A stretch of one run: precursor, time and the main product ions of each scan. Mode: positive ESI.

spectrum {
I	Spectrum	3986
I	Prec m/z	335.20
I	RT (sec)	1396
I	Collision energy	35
# MZ,INTENSITY
219.2477,2
268.7143,1
294.7625,2
297.8636,12
307.2481,1
310.3546,2
311.3668,1
314.3454,62
315.0838,1
317.2115,8
319.3652,1
321.8469,53
326.3027,100
}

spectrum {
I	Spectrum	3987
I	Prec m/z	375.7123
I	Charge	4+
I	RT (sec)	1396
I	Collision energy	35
# MZ,INTENSITY
330.9300,15
335.4915,13
350.4850,2
355.0683,3
358.0372,2
362.4304,21
366.9403,92
392.9109,2
418.8350,3
428.9286,6
434.9008,38
440.8152,80
441.5367,5
446.8620,100
}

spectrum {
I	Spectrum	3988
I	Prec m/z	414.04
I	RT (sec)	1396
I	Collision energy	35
# MZ,INTENSITY
224.1841,6
294.0145,34
324.0731,100
341.0844,7
348.1866,6
353.2394,7
354.0914,15
364.1293,6
365.9081,7
372.2239,6
377.4001,9
378.1501,12
397.4763,9
405.6671,11
}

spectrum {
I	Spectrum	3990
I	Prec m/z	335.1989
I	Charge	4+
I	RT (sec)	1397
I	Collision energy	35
# MZ,INTENSITY
294.8047,2
297.8360,9
314.4049,37
317.2909,5
321.8790,41
326.3602,100
329.4424,2
373.9851,2
379.7239,4
385.5746,2
392.8518,13
415.0169,2
449.8718,2
457.6399,2
}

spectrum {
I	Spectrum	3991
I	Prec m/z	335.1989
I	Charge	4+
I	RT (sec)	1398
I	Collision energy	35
# MZ,INTENSITY
298.0021,10
314.4806,42
317.3402,3
321.9712,50
326.3877,100
326.9965,2
329.2611,2
373.7811,2
379.8979,4
385.7691,1
392.9107,9
}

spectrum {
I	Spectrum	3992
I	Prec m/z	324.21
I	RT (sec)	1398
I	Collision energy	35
# MZ,INTENSITY
212.0989,4
234.0501,1
268.2441,100
306.0084,2
306.7761,1
312.3273,1
}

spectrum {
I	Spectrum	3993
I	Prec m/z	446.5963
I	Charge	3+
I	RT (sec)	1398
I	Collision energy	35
# MZ,INTENSITY
373.9033,2
392.7385,16
400.7010,13
404.6018,3
406.8905,3
416.9360,2
418.8195,34
423.0222,4
426.2673,2
428.8547,69
433.4378,2
434.8275,100
512.2278,1
588.7033,10
}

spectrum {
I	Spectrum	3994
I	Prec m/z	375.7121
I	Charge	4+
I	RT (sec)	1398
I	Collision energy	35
# MZ,INTENSITY
144.6915,1
295.1074,1
330.7491,11
335.3885,12
349.4852,1
355.1594,2
357.8861,2
362.5343,11
367.0878,100
392.8111,3
434.8807,27
440.9597,62
446.8885,70
447.8111,3
}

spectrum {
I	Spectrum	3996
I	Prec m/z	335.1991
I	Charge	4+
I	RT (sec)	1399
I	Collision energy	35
# MZ,INTENSITY
285.0971,1
297.8504,9
314.4351,38
317.2917,6
319.2442,2
321.8713,45
323.8832,1
326.3247,100
328.9655,2
373.8064,3
379.6761,3
385.8454,5
392.8188,11
449.8552,1
}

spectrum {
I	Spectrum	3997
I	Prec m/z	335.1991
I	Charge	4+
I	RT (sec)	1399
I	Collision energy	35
# MZ,INTENSITY
297.8353,9
310.1058,1
314.4050,36
317.4446,6
321.8844,44
323.1881,1
326.3733,100
329.2184,1
369.9196,2
374.0933,2
379.8751,5
385.8068,2
392.8200,9
449.8623,2
}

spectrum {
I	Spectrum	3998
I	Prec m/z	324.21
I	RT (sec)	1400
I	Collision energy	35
# MZ,INTENSITY
212.1054,4
268.1414,100
288.0854,1
288.9460,1
306.1607,3
}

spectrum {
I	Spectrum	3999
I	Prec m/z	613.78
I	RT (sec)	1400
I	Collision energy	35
# MZ,INTENSITY
272.1545,33
433.3976,14
434.2120,24
443.0875,26
465.2368,12
489.9386,12
556.0253,26
572.0295,80
576.9081,14
587.3762,80
595.2202,88
596.2688,100
600.8471,55
604.6120,98
}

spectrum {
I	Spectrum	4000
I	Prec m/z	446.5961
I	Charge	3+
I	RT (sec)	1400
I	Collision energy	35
# MZ,INTENSITY
392.9706,17
397.7954,2
400.8644,14
404.6870,5
414.9158,4
418.9108,48
423.0290,5
428.8073,86
431.3364,3
434.8192,100
438.1195,2
504.2210,3
588.4160,8
589.0861,3
}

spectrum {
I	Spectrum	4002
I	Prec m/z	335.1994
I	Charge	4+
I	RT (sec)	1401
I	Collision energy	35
# MZ,INTENSITY
297.8199,9
310.1170,2
314.4082,38
317.3448,5
321.8708,48
326.3535,100
329.3914,2
369.8135,2
374.0745,2
379.8508,6
385.7492,4
387.1962,1
392.8396,14
450.5636,2
}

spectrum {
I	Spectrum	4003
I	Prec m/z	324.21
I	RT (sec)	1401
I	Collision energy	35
# MZ,INTENSITY
212.0948,1
268.1544,100
306.3372,3
306.9712,1
312.8083,1
}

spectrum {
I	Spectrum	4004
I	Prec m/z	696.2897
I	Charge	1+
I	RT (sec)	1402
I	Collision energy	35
# MZ,INTENSITY
493.2957,8
525.0310,6
534.0281,10
539.5214,17
572.5702,15
588.0306,21
626.7808,9
653.3148,6
654.4969,9
660.0001,28
664.9865,6
677.9297,100
683.2088,10
684.2367,9
}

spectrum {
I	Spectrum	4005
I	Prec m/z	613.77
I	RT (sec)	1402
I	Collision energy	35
# MZ,INTENSITY
290.2661,14
362.1230,16
433.1036,21
452.1813,27
487.9597,21
559.4068,59
565.4749,23
573.3251,53
583.7629,18
586.8518,100
595.3829,79
596.3537,61
602.5383,40
604.5231,92
}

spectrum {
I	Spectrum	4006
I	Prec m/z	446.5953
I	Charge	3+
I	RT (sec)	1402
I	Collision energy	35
# MZ,INTENSITY
385.8236,2
392.7502,9
400.6954,14
402.3329,1
404.8925,3
414.9633,1
418.9117,39
422.9322,6
428.8334,76
433.4585,1
434.8029,100
435.8361,2
437.0908,3
588.6758,9
}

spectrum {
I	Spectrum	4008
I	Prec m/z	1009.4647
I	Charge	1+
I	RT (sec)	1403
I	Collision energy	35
# MZ,INTENSITY
586.4110,11
603.5391,48
622.3041,7
646.6345,6
711.5159,38
734.5514,5
735.5199,5
752.4033,6
770.2612,6
788.3630,19
806.4130,14
902.6526,5
991.4207,100
995.0270,9
}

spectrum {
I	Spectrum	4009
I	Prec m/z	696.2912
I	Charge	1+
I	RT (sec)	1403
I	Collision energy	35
# MZ,INTENSITY
475.1375,21
524.8928,21
572.6617,21
587.6505,42
606.6476,13
629.0723,17
633.3839,19
658.3224,15
659.5148,30
668.8244,24
674.2348,14
677.5090,77
678.2587,100
684.3500,21
}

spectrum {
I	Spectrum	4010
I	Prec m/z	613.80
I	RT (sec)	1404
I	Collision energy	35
# MZ,INTENSITY
523.6633,39
549.3104,63
569.4575,32
571.5895,89
572.4556,48
577.1725,32
586.1534,100
587.6866,35
595.5341,44
596.4929,69
599.4702,43
604.5504,73
605.6522,32
608.2203,65
}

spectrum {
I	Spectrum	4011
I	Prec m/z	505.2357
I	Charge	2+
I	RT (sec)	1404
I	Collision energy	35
# MZ,INTENSITY
204.0975,17
444.9659,4
450.9684,3
469.0683,4
480.4649,4
487.1583,22
491.6944,10
493.4031,5
495.6037,6
496.2932,23
577.2394,4
603.4071,16
788.4229,48
806.4610,100
}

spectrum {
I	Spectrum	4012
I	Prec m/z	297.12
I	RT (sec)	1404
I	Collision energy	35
# MZ,INTENSITY
207.1705,10
207.9505,4
221.2387,3
224.9891,12
237.0681,8
243.0315,42
250.8781,6
260.0723,6
261.1616,43
268.7901,2
279.0585,100
281.0481,6
287.2373,2
287.9815,4
}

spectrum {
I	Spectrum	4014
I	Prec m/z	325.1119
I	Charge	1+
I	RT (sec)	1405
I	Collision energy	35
# MZ,INTENSITY
162.8095,1
212.0868,3
253.1548,1
268.1561,100
269.1728,23
271.0448,4
288.8646,10
307.2365,4
}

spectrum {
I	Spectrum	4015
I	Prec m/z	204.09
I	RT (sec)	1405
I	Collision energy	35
# MZ,INTENSITY
95.8839,11
96.9188,2
113.9054,50
125.9966,33
126.9062,5
137.9802,17
143.9660,46
144.9395,9
149.9267,4
156.0534,19
167.9349,100
174.0739,2
185.9963,52
186.9349,10
}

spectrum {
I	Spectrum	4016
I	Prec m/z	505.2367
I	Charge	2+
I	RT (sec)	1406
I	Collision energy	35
# MZ,INTENSITY
204.0782,14
313.1981,3
401.8878,2
432.5457,4
472.9140,5
487.3456,13
493.0166,7
496.2862,29
599.0306,4
603.2940,14
618.2735,4
788.4527,46
789.2113,4
806.4466,100
}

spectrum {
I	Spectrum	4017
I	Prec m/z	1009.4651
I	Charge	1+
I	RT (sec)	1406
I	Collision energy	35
# MZ,INTENSITY
479.1365,5
558.0533,4
602.8320,9
603.4619,24
657.7906,4
676.5514,4
694.4001,7
711.5596,20
752.3383,13
770.4983,7
788.1847,10
806.4904,14
974.5090,7
991.4337,100
}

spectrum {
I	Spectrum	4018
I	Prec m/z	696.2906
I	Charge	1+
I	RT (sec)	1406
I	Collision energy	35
# MZ,INTENSITY
290.0232,15
475.2355,19
483.3339,11
545.4999,18
587.4410,14
604.3669,16
624.9012,17
630.0798,9
637.6147,9
668.6643,33
669.4788,23
677.6403,89
678.2518,100
686.3171,10
}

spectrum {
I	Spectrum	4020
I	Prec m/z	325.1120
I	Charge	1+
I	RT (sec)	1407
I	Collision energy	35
# MZ,INTENSITY
144.9626,1
162.9594,2
212.0758,2
229.1045,1
253.0140,1
268.1413,100
269.1805,25
271.0290,3
288.9016,14
307.0666,7
}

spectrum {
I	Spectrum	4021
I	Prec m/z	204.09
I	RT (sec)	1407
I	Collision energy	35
# MZ,INTENSITY
84.0026,5
95.9523,10
113.9615,48
125.8819,40
126.8963,8
138.0257,23
143.9496,57
144.9984,7
150.0203,5
156.0533,21
162.0052,4
167.9532,100
186.0507,54
186.9835,8
}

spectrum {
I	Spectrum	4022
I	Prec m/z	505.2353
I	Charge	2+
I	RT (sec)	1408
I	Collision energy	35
# MZ,INTENSITY
204.0440,21
444.7041,8
475.3955,5
481.0734,6
487.3696,11
492.4435,8
496.2874,14
603.4721,26
607.3069,4
623.8837,4
624.4937,4
675.4056,4
788.3959,64
806.3860,100
}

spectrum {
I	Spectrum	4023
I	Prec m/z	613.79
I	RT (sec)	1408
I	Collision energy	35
# MZ,INTENSITY
354.2299,13
422.0893,11
483.3359,20
530.2759,8
540.9680,11
547.3207,18
555.1627,12
565.3754,100
572.4031,11
586.2434,14
587.4198,40
596.3163,70
601.2632,16
604.4244,8
}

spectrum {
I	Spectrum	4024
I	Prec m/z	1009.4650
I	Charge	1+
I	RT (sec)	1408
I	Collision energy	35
# MZ,INTENSITY
398.1758,2
443.6591,3
586.4336,3
603.4735,37
681.4871,7
692.6059,4
693.6718,5
711.3572,19
718.3672,2
752.4771,16
788.1144,8
788.8289,11
806.3242,5
991.4695,100
}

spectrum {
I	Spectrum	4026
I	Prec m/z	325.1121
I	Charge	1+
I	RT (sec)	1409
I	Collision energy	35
# MZ,INTENSITY
144.9016,2
162.8857,2
212.1786,4
216.7986,1
258.0724,1
258.7850,2
268.1377,100
269.1714,26
271.0924,5
288.9307,19
307.0628,8
}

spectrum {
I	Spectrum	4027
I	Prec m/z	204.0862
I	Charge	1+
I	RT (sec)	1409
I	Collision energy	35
# MZ,INTENSITY
95.9107,18
113.9564,62
125.9315,41
126.9332,8
137.9994,28
143.9559,48
144.9273,13
149.9466,3
156.0346,18
162.0867,6
162.8891,5
167.9877,100
186.1056,60
187.0278,6
}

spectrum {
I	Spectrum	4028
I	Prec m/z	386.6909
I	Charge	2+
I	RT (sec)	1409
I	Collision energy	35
# MZ,INTENSITY
237.0492,5
295.9726,2
298.2198,2
303.3636,2
312.3378,15
321.3344,9
322.3182,4
368.5657,9
369.2646,7
377.8721,100
536.3876,14
537.4994,3
623.8057,3
641.3867,6
}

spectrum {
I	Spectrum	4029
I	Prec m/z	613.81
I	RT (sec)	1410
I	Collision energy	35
# MZ,INTENSITY
365.0787,17
442.8660,20
488.0829,18
505.9127,15
514.0015,21
546.5998,25
565.2964,48
571.5027,41
577.1227,14
586.3762,20
592.9588,25
595.4024,100
596.4074,19
598.4254,29
}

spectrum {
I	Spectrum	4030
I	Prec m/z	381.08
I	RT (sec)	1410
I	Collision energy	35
# MZ,INTENSITY
195.0904,100
222.0522,11
291.1831,12
294.3281,25
320.3669,11
336.2288,10
344.1407,28
344.7779,8
345.3866,14
348.0078,9
362.3340,51
363.1847,92
364.2629,15
371.9887,38
}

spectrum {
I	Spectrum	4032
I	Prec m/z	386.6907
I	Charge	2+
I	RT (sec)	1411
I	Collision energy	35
# MZ,INTENSITY
237.1177,6
268.8571,3
303.3455,4
312.3185,12
321.3271,10
322.3721,6
368.1521,5
368.9780,11
377.8972,100
536.3987,11
537.4736,3
623.4974,3
641.4611,4
642.4973,2
}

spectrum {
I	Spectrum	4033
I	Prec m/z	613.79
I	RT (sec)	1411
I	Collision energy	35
# MZ,INTENSITY
288.8467,18
368.0890,17
391.1078,13
559.5038,64
565.7000,70
566.7501,19
571.3721,29
583.3808,23
587.8475,88
589.7537,21
594.8016,83
596.5464,100
603.1959,86
605.4142,22
}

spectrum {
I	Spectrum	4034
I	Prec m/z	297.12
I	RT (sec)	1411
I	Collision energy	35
# MZ,INTENSITY
110.9776,3
207.1261,9
225.0693,11
233.2300,4
237.0085,11
243.0210,52
251.0862,18
261.0337,66
269.1612,5
279.0271,100
281.0421,12
286.3084,4
288.1040,3
290.8967,4
}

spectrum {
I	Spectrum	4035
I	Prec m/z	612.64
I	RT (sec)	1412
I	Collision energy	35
# MZ,INTENSITY
432.3479,15
489.8040,26
536.0092,26
540.2798,77
549.9139,21
571.0174,44
576.4074,48
585.3741,22
587.7792,38
591.8028,14
593.7980,36
594.5341,49
600.1769,100
603.5242,68
}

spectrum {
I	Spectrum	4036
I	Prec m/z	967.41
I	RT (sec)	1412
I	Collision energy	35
# MZ,INTENSITY
791.3049,31
855.1376,100
859.6154,64
}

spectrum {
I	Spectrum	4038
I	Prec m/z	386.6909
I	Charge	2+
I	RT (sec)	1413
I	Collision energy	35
# MZ,INTENSITY
237.1052,6
268.8781,2
303.2167,3
312.1663,9
312.9906,5
321.3801,11
322.3504,4
368.0233,3
368.9316,14
377.9089,100
536.3835,15
537.4062,4
623.4396,3
641.5051,5
}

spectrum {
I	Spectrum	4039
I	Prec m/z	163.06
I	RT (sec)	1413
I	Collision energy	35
# MZ,INTENSITY
83.0139,2
85.0244,1
91.0039,2
96.9812,6
99.0484,3
107.0357,3
116.8489,71
121.0764,1
134.8582,23
144.9215,100
}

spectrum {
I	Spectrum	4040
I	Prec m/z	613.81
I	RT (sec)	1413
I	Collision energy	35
# MZ,INTENSITY
442.7115,35
451.3192,31
484.2255,30
552.9299,26
554.0680,34
558.8589,50
564.2428,32
565.6719,75
578.2286,36
586.1589,31
596.0300,100
597.3959,39
602.9817,24
603.6758,30
}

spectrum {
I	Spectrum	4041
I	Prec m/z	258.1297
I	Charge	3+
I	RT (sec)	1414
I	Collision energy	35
# MZ,INTENSITY
202.2132,3
220.7702,38
230.2185,3
236.2670,70
237.4925,3
240.1005,5
242.2784,9
242.9814,5
246.0349,22
302.8475,4
321.3904,9
324.7882,100
333.7611,4
353.8853,3
}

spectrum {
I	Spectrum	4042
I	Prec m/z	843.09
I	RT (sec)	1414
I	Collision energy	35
# MZ,INTENSITY
456.2729,20
465.4698,39
547.3013,50
644.2241,48
734.7778,100
810.9941,11
824.5259,33
830.6398,18
832.1456,12
834.1703,92
}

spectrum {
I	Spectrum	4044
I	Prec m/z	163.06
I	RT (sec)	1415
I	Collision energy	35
# MZ,INTENSITY
84.8973,4
98.8638,1
102.8764,7
106.9748,6
116.9566,84
127.0401,12
144.8276,100
}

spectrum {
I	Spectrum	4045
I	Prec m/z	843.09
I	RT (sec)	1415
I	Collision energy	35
# MZ,INTENSITY
310.1383,100
491.4102,23
635.3323,51
768.8194,36
777.1937,49
796.4111,16
824.9973,13
}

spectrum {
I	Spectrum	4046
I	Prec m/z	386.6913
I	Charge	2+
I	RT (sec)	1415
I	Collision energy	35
# MZ,INTENSITY
237.0914,3
268.6743,3
303.2879,3
312.3259,13
313.2313,2
321.3474,8
322.4066,3
368.9737,18
377.9118,100
378.8723,6
536.4547,12
537.4585,3
623.4609,4
641.4838,5
}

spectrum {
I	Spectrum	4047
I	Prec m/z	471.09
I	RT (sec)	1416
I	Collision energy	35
# MZ,INTENSITY
142.9581,11
319.1863,18
369.3812,18
405.4174,13
417.4863,11
422.4589,15
424.1766,22
443.1886,25
447.0287,54
452.1935,100
453.3436,77
454.1211,10
457.5145,83
458.8715,50
}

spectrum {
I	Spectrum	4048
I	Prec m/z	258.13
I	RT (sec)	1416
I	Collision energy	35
# MZ,INTENSITY
191.0633,2
202.2352,5
220.7645,78
222.1790,2
226.8001,2
234.1403,3
236.1375,100
236.7945,60
237.8875,9
238.8624,3
241.1563,2
243.1861,3
246.0605,32
247.2298,2
}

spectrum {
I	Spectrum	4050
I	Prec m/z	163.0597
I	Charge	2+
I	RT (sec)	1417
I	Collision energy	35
# MZ,INTENSITY
84.8458,5
88.9718,1
96.9495,4
98.8435,4
102.8734,8
106.9642,1
114.8662,11
116.8516,73
126.8748,7
134.8647,25
144.9549,100
}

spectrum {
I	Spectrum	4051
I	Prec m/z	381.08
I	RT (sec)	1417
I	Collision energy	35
# MZ,INTENSITY
195.1638,73
196.1944,6
219.1633,10
290.7380,8
306.1340,10
327.3233,8
334.7469,6
344.2367,9
344.9529,19
362.1537,90
363.2127,100
367.7237,12
368.9853,6
371.7355,13
}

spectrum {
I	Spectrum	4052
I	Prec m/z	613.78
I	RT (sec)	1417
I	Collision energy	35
# MZ,INTENSITY
442.7298,100
452.3472,39
523.2021,75
541.2819,53
552.4579,73
558.0961,43
565.3682,67
577.1479,26
583.9474,47
590.6038,59
595.3253,39
596.4249,52
601.0413,56
604.6406,31
}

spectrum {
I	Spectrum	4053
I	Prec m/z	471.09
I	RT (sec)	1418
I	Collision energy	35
# MZ,INTENSITY
306.8499,7
307.9442,12
350.8962,9
359.2565,11
379.6628,31
381.0776,12
417.1530,30
420.0936,26
435.3524,12
436.5121,27
452.4335,72
453.3058,100
454.3751,11
458.9196,73
}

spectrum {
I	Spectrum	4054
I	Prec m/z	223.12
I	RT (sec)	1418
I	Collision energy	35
# MZ,INTENSITY
96.9258,4
144.9464,3
158.8903,9
162.9685,9
168.9380,6
176.9318,70
179.0302,5
181.0526,5
186.9883,26
193.1293,5
195.0835,13
205.0594,100
207.1703,5
213.7724,4
}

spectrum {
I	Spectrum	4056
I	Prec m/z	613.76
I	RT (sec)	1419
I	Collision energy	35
# MZ,INTENSITY
434.4031,25
445.2009,36
493.4062,34
530.0347,51
542.4073,39
557.0651,37
561.5880,29
565.4685,100
577.1922,33
587.5392,52
595.4496,38
596.3154,75
598.5193,51
604.3607,28
}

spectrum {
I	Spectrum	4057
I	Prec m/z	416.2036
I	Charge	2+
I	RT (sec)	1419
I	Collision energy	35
# MZ,INTENSITY
199.9462,27
247.0362,11
341.8981,16
370.6008,8
372.0614,8
381.3928,8
399.2479,40
407.7267,82
468.3418,10
488.9701,19
585.4861,44
586.5908,14
632.3619,100
633.4957,9
}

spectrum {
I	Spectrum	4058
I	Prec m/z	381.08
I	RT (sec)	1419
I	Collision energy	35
# MZ,INTENSITY
195.1600,50
238.1310,5
294.0758,6
306.2903,3
326.9664,3
334.7599,4
344.2071,18
345.2473,6
359.9390,4
362.2489,100
363.1885,88
367.2007,5
367.8268,9
371.8177,21
}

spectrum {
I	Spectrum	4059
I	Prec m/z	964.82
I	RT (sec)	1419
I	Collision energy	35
# MZ,INTENSITY
564.7772,14
814.6816,28
862.8764,22
880.2423,34
910.5914,100
946.7041,26
}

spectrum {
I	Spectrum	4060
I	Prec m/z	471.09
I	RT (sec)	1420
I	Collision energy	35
# MZ,INTENSITY
305.9552,11
370.2399,12
389.9018,6
404.0531,9
408.2800,6
425.4893,25
437.7893,17
449.3518,15
452.4163,100
453.3500,42
454.2746,6
457.1489,12
461.8491,27
462.4984,38
}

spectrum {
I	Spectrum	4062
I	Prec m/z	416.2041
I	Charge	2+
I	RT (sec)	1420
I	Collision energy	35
# MZ,INTENSITY
199.9506,22
247.1148,35
328.1854,10
388.3674,11
398.1013,17
407.6542,81
474.3049,12
483.2490,20
504.3195,14
512.5344,9
585.4811,60
586.5294,20
632.4022,100
633.3073,24
}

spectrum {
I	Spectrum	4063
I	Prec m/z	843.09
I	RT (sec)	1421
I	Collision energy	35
# MZ,INTENSITY
500.2433,18
559.9872,26
599.4510,27
777.4034,18
784.2421,100
}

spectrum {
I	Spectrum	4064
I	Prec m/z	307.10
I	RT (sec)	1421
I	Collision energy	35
# MZ,INTENSITY
210.9838,9
228.9739,12
240.9805,5
243.0527,6
247.0767,12
252.9312,11
261.0484,25
269.2632,6
271.0307,29
278.9747,6
286.0904,4
288.9918,100
289.6896,9
298.1852,6
}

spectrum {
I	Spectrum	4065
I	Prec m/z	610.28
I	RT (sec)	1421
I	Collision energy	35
# MZ,INTENSITY
296.3325,8
364.2401,42
394.1796,19
511.9306,6
555.4522,10
556.1815,10
564.6372,7
568.3854,8
574.3732,90
582.1081,11
583.5716,6
591.7321,8
592.5007,100
597.7648,8
}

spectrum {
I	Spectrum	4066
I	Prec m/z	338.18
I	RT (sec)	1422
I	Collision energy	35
# MZ,INTENSITY
167.1430,4
195.1665,100
212.1178,2
220.0934,1
237.1066,3
278.3256,3
302.2674,1
320.2139,41
321.2659,52
329.3346,2
}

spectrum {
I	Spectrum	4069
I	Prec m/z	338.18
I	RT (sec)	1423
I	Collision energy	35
# MZ,INTENSITY
167.1444,4
195.0481,100
237.0915,2
292.1395,1
302.3313,2
305.2104,2
320.2368,40
321.2464,60
322.1146,1
}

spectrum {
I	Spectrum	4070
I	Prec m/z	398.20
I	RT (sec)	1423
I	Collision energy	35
# MZ,INTENSITY
167.0874,2
195.0826,25
212.2592,1
306.2266,3
308.1279,1
380.2680,100
381.2485,25
388.8844,4
}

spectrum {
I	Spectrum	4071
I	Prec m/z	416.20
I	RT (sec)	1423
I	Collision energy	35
# MZ,INTENSITY
182.9454,39
200.0988,85
247.1572,100
328.1962,23
333.2038,20
341.8159,60
361.6949,19
369.8703,17
371.2379,39
386.1396,16
399.2967,33
402.9428,19
403.7986,18
408.3669,20
}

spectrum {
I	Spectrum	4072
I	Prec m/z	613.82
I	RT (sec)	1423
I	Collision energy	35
# MZ,INTENSITY
225.0531,33
396.9537,41
434.1661,49
443.5389,100
451.3630,71
488.1267,82
501.5285,19
559.4867,47
564.4598,34
565.2903,21
577.2446,43
577.9022,28
596.7875,45
605.2677,91
}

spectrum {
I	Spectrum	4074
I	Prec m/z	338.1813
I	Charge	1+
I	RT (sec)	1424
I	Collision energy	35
# MZ,INTENSITY
166.1386,1
167.0733,2
194.2085,13
195.0607,100
237.1709,2
320.2582,37
321.1871,59
}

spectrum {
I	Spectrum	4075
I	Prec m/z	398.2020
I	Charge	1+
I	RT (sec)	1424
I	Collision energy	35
# MZ,INTENSITY
167.0496,3
195.0985,27
238.1207,3
297.7012,1
298.3305,1
306.1194,1
308.1485,2
327.1599,1
365.7459,3
380.2168,100
381.2739,22
388.8634,5
389.8885,1
}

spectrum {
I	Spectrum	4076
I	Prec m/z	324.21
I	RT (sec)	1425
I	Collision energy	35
# MZ,INTENSITY
212.1565,2
268.1179,100
280.0089,1
305.9867,2
306.9870,1
}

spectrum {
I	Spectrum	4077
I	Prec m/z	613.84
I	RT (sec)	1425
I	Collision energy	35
# MZ,INTENSITY
401.3882,22
433.1013,21
434.1164,28
457.9498,17
524.1680,23
557.0557,18
564.3304,17
565.3853,26
577.3475,44
578.4075,20
595.6021,100
596.4834,32
602.3303,94
604.4616,15
}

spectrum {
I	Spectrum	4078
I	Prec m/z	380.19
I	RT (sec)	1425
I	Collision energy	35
# MZ,INTENSITY
167.0550,2
195.0815,36
212.1388,2
290.1474,5
306.1711,4
316.3279,1
325.8242,1
328.0795,1
334.8475,2
344.3260,11
362.2540,100
363.2798,5
368.3606,2
371.9268,2
}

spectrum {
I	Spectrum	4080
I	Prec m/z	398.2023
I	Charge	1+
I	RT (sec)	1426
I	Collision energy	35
# MZ,INTENSITY
167.1308,2
194.1850,4
195.1279,30
200.9123,1
306.2141,3
344.4019,2
362.2683,1
380.2292,100
381.2194,25
388.6930,2
}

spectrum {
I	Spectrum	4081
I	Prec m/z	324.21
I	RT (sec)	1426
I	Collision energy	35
# MZ,INTENSITY
212.1412,3
268.1447,100
306.0837,2
}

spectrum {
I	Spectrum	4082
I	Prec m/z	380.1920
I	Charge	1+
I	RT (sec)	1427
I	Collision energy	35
# MZ,INTENSITY
195.1306,35
212.1939,2
238.1992,2
306.2437,3
316.2316,2
344.2012,11
352.1348,1
362.2008,100
363.1735,5
367.1936,1
368.1130,2
}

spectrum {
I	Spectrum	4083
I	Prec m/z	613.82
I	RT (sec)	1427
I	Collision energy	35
# MZ,INTENSITY
243.9789,32
433.4243,30
451.4126,23
463.2557,32
477.2295,26
496.3306,23
547.7324,40
556.9529,47
565.4861,42
569.2696,24
595.1097,100
596.3135,77
601.1849,79
604.5034,87
}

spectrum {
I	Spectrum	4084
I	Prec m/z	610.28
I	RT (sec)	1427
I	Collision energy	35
# MZ,INTENSITY
278.9773,3
364.3438,29
372.3248,5
394.1987,10
412.0951,7
430.2842,5
452.2892,2
481.1859,5
534.3923,6
551.9002,3
574.3498,95
583.6487,12
592.3787,100
600.6287,12
}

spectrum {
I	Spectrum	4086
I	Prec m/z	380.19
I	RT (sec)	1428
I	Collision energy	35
# MZ,INTENSITY
167.0469,3
195.0986,35
230.7700,2
238.2491,3
272.2227,1
290.1954,3
306.3663,2
344.1683,7
362.2754,100
363.4016,6
}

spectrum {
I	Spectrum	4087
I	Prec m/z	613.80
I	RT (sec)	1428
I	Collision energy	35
# MZ,INTENSITY
324.3323,28
345.0172,29
553.4617,59
565.5209,100
575.5627,31
596.4890,13
}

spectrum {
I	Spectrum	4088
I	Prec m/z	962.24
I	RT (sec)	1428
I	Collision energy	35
# MZ,INTENSITY
478.5427,100
599.2294,67
908.4062,65
}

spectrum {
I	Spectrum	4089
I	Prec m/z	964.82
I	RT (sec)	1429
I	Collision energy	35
# MZ,INTENSITY
366.3961,8
531.9331,8
793.1368,57
802.5497,18
880.5368,21
910.6771,100
946.5317,74
}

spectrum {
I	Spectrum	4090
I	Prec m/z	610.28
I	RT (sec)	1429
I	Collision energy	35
# MZ,INTENSITY
364.3190,32
394.0936,7
495.0135,6
543.5316,5
552.1472,3
556.3142,3
560.8270,6
572.5000,3
574.3126,100
591.6407,16
592.3039,90
593.0081,4
597.5698,10
598.5229,10
}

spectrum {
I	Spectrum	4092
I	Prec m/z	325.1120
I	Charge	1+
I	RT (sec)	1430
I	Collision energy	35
# MZ,INTENSITY
144.8831,4
162.8419,4
199.1200,2
212.1908,3
229.0302,3
246.9680,3
253.0607,5
258.8667,6
268.1409,100
269.2450,40
271.1100,9
288.9604,44
307.1413,16
315.8400,2
}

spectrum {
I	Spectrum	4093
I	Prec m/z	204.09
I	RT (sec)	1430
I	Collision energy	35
# MZ,INTENSITY
95.9164,11
113.9847,56
125.9375,37
126.9649,7
138.0030,23
143.9502,49
144.9789,12
150.0612,6
155.9917,19
161.9660,5
162.9873,6
167.9210,100
186.0256,61
187.0503,8
}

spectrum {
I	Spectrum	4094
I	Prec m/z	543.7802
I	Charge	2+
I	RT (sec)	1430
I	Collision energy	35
# MZ,INTENSITY
372.3660,7
381.3997,3
421.0435,76
436.0060,50
444.8432,9
453.9083,10
462.8943,13
471.2941,4
493.0054,6
507.5672,5
516.8510,14
525.9149,100
534.8431,53
535.5047,7
}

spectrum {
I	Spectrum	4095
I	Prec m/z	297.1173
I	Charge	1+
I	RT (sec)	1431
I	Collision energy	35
# MZ,INTENSITY
162.9156,6
165.9903,100
198.7731,3
200.1251,2
207.8618,19
243.9788,4
256.9051,1
262.3186,3
270.2684,2
280.2330,13
282.1688,1
289.0735,33
291.7689,1
}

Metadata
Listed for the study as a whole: food metagenome, blank sample
Acquired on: LTQ-FT (Thermo Fisher Scientific)
Run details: food: Lactic acid bacteria beverages; organism: food metagenome
Dataset: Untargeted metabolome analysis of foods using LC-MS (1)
